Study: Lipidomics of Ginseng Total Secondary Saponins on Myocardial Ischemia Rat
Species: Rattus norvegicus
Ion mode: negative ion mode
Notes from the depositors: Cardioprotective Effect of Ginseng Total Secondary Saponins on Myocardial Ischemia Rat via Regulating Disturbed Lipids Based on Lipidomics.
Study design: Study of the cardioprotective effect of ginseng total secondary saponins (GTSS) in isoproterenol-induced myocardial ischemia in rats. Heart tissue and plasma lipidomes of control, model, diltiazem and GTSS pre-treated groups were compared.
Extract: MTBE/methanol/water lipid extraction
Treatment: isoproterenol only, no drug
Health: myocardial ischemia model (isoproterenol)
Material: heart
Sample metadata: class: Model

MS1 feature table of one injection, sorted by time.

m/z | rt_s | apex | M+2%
563.271 | 506 | 4.1e3 | -
660.348 | 506 | 3.2e3 | -
914.553 | 507 | 9.3e3 | -
1047.564 | 507 | 4.4e3 | -
556.340 | 507 | 4.2e3 | -
1080.555 | 507 | 3.2e3 | -
1007.570 | 507 | 1.7e3 | -
741.495 | 508 | 1.2e4 | -
684.348 | 508 | 8.9e3 | -
535.303 | 508 | 5.3e3 | -
682.255 | 508 | 4.3e3 | -
450.269 | 508 | 4.2e3 | -
589.333 | 508 | 2.3e3 | -
939.581 | 508 | 1.8e3 | -
917.599 | 509 | 1.1e4 | -
950.550 | 509 | 9.1e3 | -
438.299 | 509 | 7.1e3 | -
970.615 | 509 | 4.9e3 | -
885.525 | 509 | 3.4e3 | -
504.309 | 510 | 1.0e4 | -
523.282 | 510 | 7.3e3 | -
1020.629 | 510 | 4.4e3 | -
1099.673 | 510 | 3.7e3 | -
524.299 | 511 | 1.3e4 | -
888.572 | 511 | 8.9e3 | -
967.615 | 511 | 7.7e3 | -
873.525 | 511 | 5.1e3 | -
664.283 | 512 | 1.1e4 | -
1079.607 | 512 | 1.0e4 | -
1068.553 | 512 | 6.8e3 | -
534.244 | 512 | 4.2e3 | -
1130.569 | 512 | 2.4e3 | -
658.265 | 512 | 2.3e3 | -
524.278 | 513 | 5.8e3 | -
732.270 | 513 | 3.8e3 | -
485.267 | 513 | 3.6e3 | -
585.241 | 514 | 9.8e3 | -
958.614 | 514 | 7.7e3 | -
1037.656 | 514 | 7.7e3 | -
989.509 | 514 | 4.3e3 | -
855.583 | 514 | 4.2e3 | -
536.298 | 514 | 3.5e3 | -
1051.528 | 514 | 2.9e3 | -
826.538 | 514 | 1.6e3 | -
1127.770 | 515 | 5.3e3 | -
1129.639 | 515 | 4.6e3 | -
517.247 | 515 | 3.4e3 | -
940.644 | 515 | 1.9e3 | -
743.448 | 515 | 1.6e3 | -
1028.598 | 516 | 6.2e3 | -
1071.577 | 516 | 5.5e3 | -
622.333 | 516 | 5.4e3 | -
660.348 | 516 | 4.9e3 | -
967.664 | 516 | 3.3e3 | -
554.324 | 517 | 5.2e3 | -
971.539 | 517 | 4.5e3 | -
742.498 | 517 | 3.3e3 | -
904.573 | 517 | 3.0e3 | -
1099.611 | 519 | 1.4e4 | -
635.257 | 519 | 7.6e3 | -
735.294 | 519 | 6.6e3 | -
916.568 | 519 | 3.7e3 | -
534.281 | 520 | 1.1e4 | -
966.585 | 520 | 4.7e3 | -
409.272 | 520 | 3.6e3 | -
466.294 | 521 | 1.2e4 | -
499.276 | 521 | 9.3e3 | 20
909.563 | 521 | 5.8e3 | -
620.354 | 521 | 5.5e3 | -
791.490 | 521 | 3.7e3 | -
586.315 | 521 | 2.8e3 | -
485.283 | 521 | 2.6e3 | -
572.297 | 522 | 4.5e3 | -
918.493 | 522 | 2.2e3 | -
642.377 | 523 | 5.2e3 | -
1024.591 | 523 | 5.1e3 | -
805.410 | 523 | 2.9e3 | -
592.287 | 524 | 1.0e4 | -
614.268 | 524 | 9.0e3 | -
934.580 | 524 | 6.5e3 | -
1049.608 | 524 | 5.8e3 | -
592.266 | 524 | 1.6e3 | -
477.260 | 525 | 3.6e3 | -
511.305 | 525 | 3.2e3 | -
682.255 | 525 | 3.1e3 | -
545.247 | 525 | 3.0e3 | -
663.501 | 526 | 9.9e3 | -
464.315 | 526 | 9.6e3 | -
532.302 | 526 | 6.1e3 | -
530.370 | 526 | 3.6e3 | -
538.315 | 526 | 3.3e3 | -
683.257 | 526 | 2.5e3 | -
580.363 | 527 | 5.1e3 | -
437.268 | 528 | 1.2e4 | -
505.255 | 528 | 3.8e3 | -
661.275 | 529 | 8.2e3 | -
475.284 | 529 | 7.8e3 | -
623.237 | 529 | 5.1e3 | -
471.252 | 529 | 2.6e3 | -
601.244 | 531 | 1.5e3 | -
960.634 | 532 | 4.3e3 | -
585.352 | 533 | 5.4e3 | -
587.239 | 533 | 2.8e3 | -
568.391 | 533 | 2.2e3 | -
653.340 | 533 | 1.9e3 | -
1091.730 | 534 | 1.3e4 | -
772.325 | 534 | 5.8e3 | -
568.340 | 534 | 5.6e3 | -
568.373 | 534 | 2.9e3 | -
492.310 | 534 | 2.8e3 | -
612.370 | 534 | 2.6e3 | -
742.502 | 534 | 1.5e3 | -
949.672 | 535 | 2.9e3 | -
811.532 | 536 | 6.8e3 | -
579.291 | 537 | 9.0e3 | -
618.378 | 537 | 5.2e3 | -
787.532 | 537 | 4.8e3 | -
622.312 | 537 | 2.6e3 | -
568.245 | 537 | 7.5e2 | -
503.276 | 538 | 4.6e3 | -
480.320 | 538 | 7.4e2 | -
983.609 | 539 | 1.1e4 | -
916.606 | 539 | 8.7e3 | -
435.288 | 539 | 7.6e3 | -
992.622 | 539 | 6.8e3 | -
684.271 | 539 | 5.3e3 | -
495.252 | 539 | 3.0e3 | -
482.317 | 539 | 2.8e3 | -
800.510 | 540 | 5.5e3 | -
500.279 | 540 | 4.5e3 | -
752.258 | 540 | 3.7e3 | -
824.510 | 540 | 3.1e3 | -
530.325 | 543 | 1.1e4 | -
453.266 | 543 | 3.1e3 | -
652.322 | 544 | 5.5e3 | -
840.311 | 544 | 4.5e3 | -
958.652 | 544 | 4.1e3 | -
807.518 | 544 | 3.9e3 | -
1124.618 | 544 | 2.7e3 | -
772.323 | 545 | 1.2e4 | -
946.639 | 545 | 1.1e4 | -
509.344 | 545 | 8.3e3 | -
626.320 | 545 | 7.8e3 | -
586.354 | 545 | 5.3e3 | -
612.351 | 545 | 4.6e3 | -
568.598 | 545 | 2.1e3 | -
837.590 | 546 | 8.1e3 | -
653.339 | 546 | 7.0e3 | -
569.381 | 546 | 5.3e3 | -
1093.814 | 546 | 2.6e3 | -
568.030 | 546 | 2.5e3 | -
568.663 | 546 | 2.2e3 | -
569.258 | 546 | 2.2e3 | -
568.127 | 546 | 2.0e3 | -
568.631 | 546 | 1.8e3 | -
568.116 | 546 | 1.6e3 | -
558.333 | 547 | 1.4e4 | 37
594.377 | 547 | 1.3e4 | -
783.519 | 547 | 1.1e4 | -
453.266 | 547 | 9.3e3 | -
453.303 | 547 | 8.5e3 | -
724.505 | 547 | 8.1e3 | -
698.319 | 547 | 6.4e3 | -
582.377 | 547 | 3.4e3 | -
568.135 | 547 | 2.2e3 | -
568.110 | 547 | 2.1e3 | -
636.331 | 547 | 1.9e3 | -
567.943 | 547 | 1.9e3 | -
568.058 | 547 | 1.8e3 | -
568.700 | 547 | 1.7e3 | -
568.681 | 548 | 2.9e3 | -
568.088 | 548 | 2.2e3 | -
568.065 | 548 | 1.8e3 | -
644.392 | 549 | 4.4e3 | -
636.377 | 549 | 2.4e3 | -
568.740 | 549 | 1.6e3 | -
437.267 | 550 | 1.4e4 | -
834.585 | 550 | 8.5e3 | -
481.297 | 551 | 4.0e3 | -
966.659 | 553 | 5.6e3 | -
550.303 | 555 | 4.3e3 | -
1022.568 | 556 | 9.6e3 | -
495.289 | 557 | 1.0e4 | -
911.556 | 557 | 9.4e3 | -
1129.785 | 557 | 7.4e3 | -
990.603 | 557 | 5.2e3 | -
452.271 | 557 | 3.2e3 | -
1000.660 | 558 | 1.2e4 | -
538.314 | 558 | 1.0e4 | -
509.241 | 558 | 3.8e3 | -
536.260 | 559 | 7.2e3 | -
1053.544 | 559 | 5.9e3 | -
462.776 | 560 | 2.3e3 | -
655.244 | 561 | 7.0e3 | -
1061.529 | 561 | 4.7e3 | -
471.250 | 561 | 1.9e3 | -
1008.630 | 562 | 8.3e3 | -
946.613 | 562 | 4.0e3 | -
742.499 | 562 | 2.7e3 | -
918.493 | 562 | 2.3e3 | -
958.615 | 563 | 1.1e4 | -
871.547 | 563 | 4.9e3 | -
574.312 | 564 | 7.6e3 | -
551.280 | 565 | 3.6e3 | -
723.232 | 565 | 3.1e3 | -
829.558 | 565 | 2.5e3 | -
791.221 | 565 | 2.4e3 | -
554.383 | 567 | 1.1e4 | -
527.315 | 567 | 8.1e3 | -
477.299 | 568 | 1.2e4 | -
793.404 | 568 | 3.0e3 | -
766.385 | 568 | 1.9e3 | -
474.287 | 568 | 1.7e3 | -
545.287 | 569 | 6.2e3 | -
730.408 | 569 | 5.5e3 | -
532.386 | 569 | 4.4e3 | -
791.490 | 569 | 2.1e3 | -
717.548 | 571 | 4.9e3 | -
776.414 | 571 | 4.4e3 | -
566.347 | 571 | 2.4e3 | -
622.373 | 572 | 8.5e3 | -
620.394 | 572 | 2.6e3 | -
741.548 | 573 | 4.1e3 | -
500.279 | 573 | 2.9e3 | -
429.267 | 573 | 2.7e3 | -
740.552 | 573 | 1.9e3 | -
534.318 | 574 | 6.1e3 | -
735.520 | 574 | 5.7e3 | -
739.534 | 574 | 4.7e3 | -
603.270 | 574 | 3.2e3 | -
691.224 | 574 | 1.8e3 | -
691.532 | 575 | 5.9e3 | -
564.345 | 575 | 2.8e3 | -
540.331 | 575 | 1.6e3 | -
828.570 | 575 | 1.4e3 | -
650.365 | 576 | 5.2e3 | -
495.253 | 577 | 1.4e3 | -
564.332 | 579 | 2.2e3 | -
683.259 | 579 | 2.0e3 | -
562.314 | 581 | 5.7e3 | -
805.410 | 581 | 2.5e3 | -
505.292 | 583 | 3.9e3 | -
437.304 | 584 | 6.5e3 | -
693.548 | 584 | 6.3e3 | -
532.342 | 584 | 2.0e3 | -
724.441 | 586 | 8.8e3 | -
603.271 | 586 | 2.9e3 | -
787.552 | 587 | 1.0e4 | -
717.548 | 587 | 5.9e3 | -
623.237 | 587 | 5.8e3 | -
533.287 | 587 | 4.1e3 | -
939.644 | 587 | 3.9e3 | -
855.539 | 587 | 3.8e3 | -
588.331 | 587 | 3.5e3 | -
716.474 | 587 | 2.4e3 | -
967.666 | 587 | 2.4e3 | -
601.275 | 587 | 2.3e3 | -
862.571 | 587 | 1.8e3 | -
804.542 | 588 | 8.1e3 | -
455.283 | 588 | 6.0e3 | -
791.566 | 588 | 5.6e3 | -
768.584 | 588 | 4.4e3 | -
453.303 | 588 | 3.3e3 | -
863.568 | 588 | 2.4e3 | -
950.677 | 589 | 2.6e3 | -
471.252 | 589 | 2.0e3 | -
807.578 | 589 | 1.7e3 | -
828.571 | 589 | 1.1e3 | -
540.331 | 590 | 1.8e3 | -
624.240 | 591 | 2.4e3 | -
728.392 | 595 | 6.1e3 | -
712.441 | 597 | 4.4e3 | -
662.280 | 597 | 3.0e3 | -
740.472 | 599 | 2.5e3 | -
712.397 | 601 | 9.7e3 | -
664.381 | 602 | 2.7e3 | -
624.241 | 603 | 1.6e3 | -
519.272 | 604 | 1.4e3 | -
576.329 | 607 | 3.4e3 | -
508.341 | 608 | 8.9e3 | -
691.225 | 608 | 1.8e3 | -
622.410 | 609 | 5.5e3 | -
479.315 | 610 | 3.8e3 | -
547.302 | 610 | 3.1e3 | -
471.252 | 611 | 2.1e3 | -
774.398 | 612 | 2.1e3 | -
829.559 | 612 | 1.7e3 | -
534.357 | 613 | 6.6e3 | -
792.408 | 613 | 1.6e3 | -
533.293 | 614 | 3.5e3 | -
465.305 | 615 | 1.4e4 | -
564.332 | 616 | 1.6e3 | -
601.246 | 616 | 1.1e3 | -
790.429 | 618 | 4.2e3 | -
775.393 | 619 | 1.2e4 | -
826.391 | 619 | 1.0e4 | -
748.374 | 619 | 6.8e3 | -
752.472 | 619 | 2.9e3 | -
793.403 | 620 | 6.3e3 | -
603.271 | 621 | 1.9e3 | -
766.385 | 623 | 1.2e4 | 28
730.408 | 623 | 5.6e3 | -
500.279 | 623 | 2.3e3 | -
774.434 | 624 | 7.9e3 | -
728.428 | 624 | 5.0e3 | -
805.409 | 624 | 2.3e3 | -
966.662 | 625 | 5.6e3 | -
610.409 | 625 | 3.2e3 | -
867.599 | 626 | 1.2e4 | -
866.603 | 626 | 9.9e3 | -
791.583 | 626 | 7.8e3 | -
527.321 | 626 | 7.2e3 | -
939.643 | 626 | 6.8e3 | -
859.570 | 626 | 5.5e3 | -
526.324 | 626 | 5.1e3 | -
904.575 | 626 | 2.9e3 | -
839.623 | 626 | 2.8e3 | -
724.489 | 626 | 1.6e3 | -
480.310 | 626 | 1.5e3 | -
456.302 | 627 | 9.2e3 | 105
996.670 | 628 | 3.8e3 | -
536.342 | 630 | 1.2e4 | -
524.277 | 630 | 7.1e3 | -
752.472 | 630 | 5.8e3 | -
760.380 | 633 | 4.7e3 | -
744.705 | 635 | 1.2e4 | -
744.659 | 635 | 1.2e4 | -
749.610 | 635 | 1.1e4 | -
980.675 | 635 | 1.1e4 | -
745.301 | 635 | 1.1e4 | -
759.441 | 635 | 1.0e4 | -
744.746 | 635 | 9.9e3 | -
992.601 | 635 | 9.8e3 | -
744.672 | 635 | 9.5e3 | -
744.638 | 635 | 9.1e3 | -
493.330 | 635 | 9.1e3 | -
744.726 | 635 | 9.1e3 | -
921.491 | 635 | 9.1e3 | -
744.765 | 635 | 9.0e3 | -
744.732 | 635 | 8.7e3 | -
744.170 | 635 | 8.7e3 | -
744.137 | 635 | 8.6e3 | -
745.281 | 635 | 8.5e3 | -
744.124 | 635 | 8.5e3 | -
744.144 | 635 | 8.2e3 | -
744.177 | 635 | 8.0e3 | -
744.779 | 635 | 8.0e3 | -
744.157 | 635 | 7.7e3 | -
744.880 | 635 | 7.7e3 | -
716.392 | 635 | 7.4e3 | -
744.097 | 635 | 7.3e3 | -
744.752 | 635 | 6.9e3 | -
744.793 | 635 | 6.8e3 | -
744.846 | 635 | 6.7e3 | -
744.826 | 635 | 6.7e3 | -
744.070 | 635 | 6.6e3 | -
744.786 | 635 | 6.5e3 | -
744.806 | 635 | 6.4e3 | -
745.007 | 635 | 6.3e3 | -
744.819 | 635 | 6.2e3 | -
744.813 | 635 | 6.1e3 | -
744.853 | 635 | 6.1e3 | -
743.703 | 635 | 6.0e3 | -
744.839 | 635 | 6.0e3 | -
744.981 | 635 | 6.0e3 | -
745.597 | 635 | 5.7e3 | -
744.084 | 635 | 5.7e3 | -
744.859 | 635 | 5.6e3 | -
744.018 | 635 | 5.6e3 | -
745.021 | 635 | 5.6e3 | -
744.077 | 635 | 5.3e3 | -
745.054 | 635 | 5.3e3 | -
744.800 | 635 | 5.3e3 | -
744.110 | 635 | 5.2e3 | -
744.057 | 635 | 5.1e3 | -
745.000 | 635 | 5.1e3 | -
744.833 | 635 | 5.0e3 | -
744.987 | 635 | 5.0e3 | -
745.040 | 635 | 4.9e3 | -
745.034 | 635 | 4.8e3 | -
744.967 | 635 | 4.8e3 | -
745.074 | 635 | 4.8e3 | -
743.690 | 635 | 4.7e3 | -
743.931 | 635 | 4.7e3 | -
743.790 | 635 | 4.4e3 | -
743.723 | 635 | 4.2e3 | -
744.004 | 635 | 4.2e3 | -
743.964 | 635 | 4.0e3 | -
744.010 | 635 | 3.9e3 | -
743.918 | 635 | 3.9e3 | -
743.904 | 635 | 3.8e3 | -
743.824 | 635 | 3.8e3 | -
744.037 | 635 | 3.8e3 | -
744.994 | 635 | 3.7e3 | -
743.978 | 635 | 3.4e3 | -
743.884 | 635 | 3.1e3 | -
743.951 | 635 | 3.0e3 | -
743.817 | 635 | 2.9e3 | -
745.787 | 635 | 2.6e3 | -
587.239 | 635 | 2.4e3 | -
